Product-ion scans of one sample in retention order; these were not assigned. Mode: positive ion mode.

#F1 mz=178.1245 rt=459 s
178.126 <100>  131.004 <22>  112.989 <8>  166.051 <8>  176.070 <8>  120.056 <6>  149.010 <6>  86.976 <5>  119.045 <4>

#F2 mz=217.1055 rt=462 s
217.108 <100>  167.024 <23>  131.000 <20>  191.131 <18>  195.021 <18>  177.011 <16>  208.133 <14>  155.006 <10>  80.945 <10>  170.085 <8>  101.108 <7>  172.113 <6>  201.119 <5>

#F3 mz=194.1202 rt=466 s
194.120 <100>  135.046 <17>  167.024 <11>  190.993 <8>  84.016 <7>  149.012 <5>  175.954 <5>  158.062 <5>  137.074 <4>

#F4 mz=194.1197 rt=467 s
194.120 <100>  135.050 <17>  190.957 <7>  89.059 <7>  176.992 <7>  187.948 <6>  130.999 <5>  189.035 <5>  167.072 <5>  175.026 <5>  188.937 <5>  149.012 <4>  185.131 <4>

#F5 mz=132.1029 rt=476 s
132.104 <100>  86.096 <92>  112.029 <12>

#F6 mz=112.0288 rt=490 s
112.029 <100>  93.021 <43>  98.021 <9>  103.028 <9>  79.020 <7>  99.021 <7>  84.016 <6>  97.022 <6>  106.028 <6>  88.005 <6>  86.101 <5>  77.008 <4>  88.072 <3>  106.117 <3>

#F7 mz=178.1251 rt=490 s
178.125 <100>  167.025 <14>  131.003 <9>  138.094 <8>  91.049 <7>  116.963 <6>  149.012 <5>  119.044 <4>

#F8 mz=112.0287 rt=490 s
112.029 <100>  93.022 <70>  99.019 <15>  107.009 <11>  107.025 <10>  97.009 <9>  88.023 <9>  109.037 <9>  97.023 <8>  106.015 <8>  101.014 <8>  110.017 <7>  100.017 <7>  98.017 <6>

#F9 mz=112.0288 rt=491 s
112.029 <100>  93.021 <41>  84.015 <30>  97.011 <20>  90.015 <17>  98.024 <12>  100.011 <8>  89.949 <8>  99.022 <7>

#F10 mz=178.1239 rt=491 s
178.126 <100>  119.050 <32>  149.013 <20>  167.024 <18>  131.005 <16>  160.070 <9>  98.975 <7>  158.017 <7>

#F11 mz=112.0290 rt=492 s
112.031 <100>  93.020 <41>  99.021 <26>  109.020 <17>  106.016 <16>  84.015 <15>  78.998 <9>  79.011 <9>  107.024 <9>  110.025 <9>  88.027 <9>  97.008 <8>  91.031 <7>  103.023 <7>

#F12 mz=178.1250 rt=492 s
119.047 <100>  149.015 <57>  167.019 <52>  91.054 <49>  109.069 <46>  151.014 <36>  135.073 <28>  139.107 <25>  159.942 <25>  161.103 <24>  149.930 <19>

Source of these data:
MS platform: maXis
Study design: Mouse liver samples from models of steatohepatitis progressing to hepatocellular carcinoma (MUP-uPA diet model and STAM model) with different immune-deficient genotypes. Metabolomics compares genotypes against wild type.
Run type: blank
Project: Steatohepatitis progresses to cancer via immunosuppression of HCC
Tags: HCC, NAFLD, NASH
